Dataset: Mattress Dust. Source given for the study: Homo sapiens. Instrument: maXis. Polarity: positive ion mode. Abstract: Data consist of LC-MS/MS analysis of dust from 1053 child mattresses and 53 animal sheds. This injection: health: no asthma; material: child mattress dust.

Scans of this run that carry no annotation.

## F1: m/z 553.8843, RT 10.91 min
553.3835 [100]
553.8862 [52]

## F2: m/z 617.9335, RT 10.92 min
133.0874 [74]
144.0759 [100]
166.0925 [74]
177.1109 [44]
199.1033 [48]
221.1402 [43]
333.1861 [89]
377.2171 [79]
419.2286 [48]
421.2389 [56]
615.4367 [59]

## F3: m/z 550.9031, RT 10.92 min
115.1155 [57]
173.1525 [100]
389.2542 [51]

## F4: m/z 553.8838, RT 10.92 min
173.1553 [8]
553.8833 [100]

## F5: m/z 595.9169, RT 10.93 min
133.0846 [77]
144.0750 [51]
177.1104 [100]
210.1207 [34]
333.1891 [46]
377.2173 [41]
421.2397 [40]

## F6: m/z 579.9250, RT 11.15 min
117.0912 [100]
173.1559 [54]
174.1565 [49]

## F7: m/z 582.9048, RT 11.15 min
173.1550 [12]
582.9033 [100]

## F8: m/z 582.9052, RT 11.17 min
173.1541 [9]
371.2397 [6]
582.9034 [100]

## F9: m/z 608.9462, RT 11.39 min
173.1534 [100]
231.1976 [27]
487.3278 [23]
563.3919 [17]

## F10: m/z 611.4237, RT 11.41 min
115.1091 [3]
117.0916 [2]
173.1526 [5]
311.2192 [2]
372.2430 [2]
563.3678 [2]
611.4236 [100]

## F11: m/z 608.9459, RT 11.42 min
115.1124 [59]
173.1526 [100]
185.1295 [33]
231.1951 [26]
369.2677 [48]
429.2867 [27]
485.3508 [28]

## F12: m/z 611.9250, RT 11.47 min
115.1119 [5]
173.1527 [7]
174.1551 [4]
231.1954 [3]
611.9235 [100]

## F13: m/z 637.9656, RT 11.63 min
115.1120 [72]
117.0925 [42]
173.1527 [100]
185.1340 [48]
231.1947 [46]
369.2595 [32]
387.2780 [52]

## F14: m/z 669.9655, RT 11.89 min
214.1599 [3]
231.1933 [4]
311.2176 [3]
371.2333 [3]
669.9661 [100]

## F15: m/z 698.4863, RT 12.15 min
115.1121 [4]
117.0890 [3]
118.0976 [3]
173.1528 [7]
185.1351 [4]
231.1998 [4]
313.1977 [2]
429.2852 [2]
698.4856 [100]

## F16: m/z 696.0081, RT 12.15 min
115.1105 [29]
117.0911 [21]
157.1209 [14]
173.1551 [100]
185.1378 [35]
214.1559 [22]
231.1979 [32]

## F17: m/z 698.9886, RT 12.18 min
115.1102 [3]
117.0895 [3]
173.1524 [9]
185.1302 [2]
214.1568 [3]
311.2208 [2]
445.3203 [3]
698.9886 [100]

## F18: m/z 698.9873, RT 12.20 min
115.1076 [4]
173.1522 [10]
174.1558 [2]
185.1310 [3]
445.3182 [3]
487.3132 [3]
698.9877 [100]

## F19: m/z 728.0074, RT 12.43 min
115.1082 [5]
173.1519 [14]
214.1524 [5]
429.2861 [5]
728.0057 [100]

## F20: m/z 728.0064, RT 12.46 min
115.1094 [9]
117.0909 [5]
173.1515 [12]
243.1758 [5]
728.0071 [100]

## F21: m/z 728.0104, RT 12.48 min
173.1536 [16]
185.1334 [7]
429.2860 [6]
728.0067 [100]

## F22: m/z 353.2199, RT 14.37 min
124.0872 [19]
148.0871 [52]
149.0896 [5]
230.1401 [100]
231.1407 [20]
254.1427 [6]
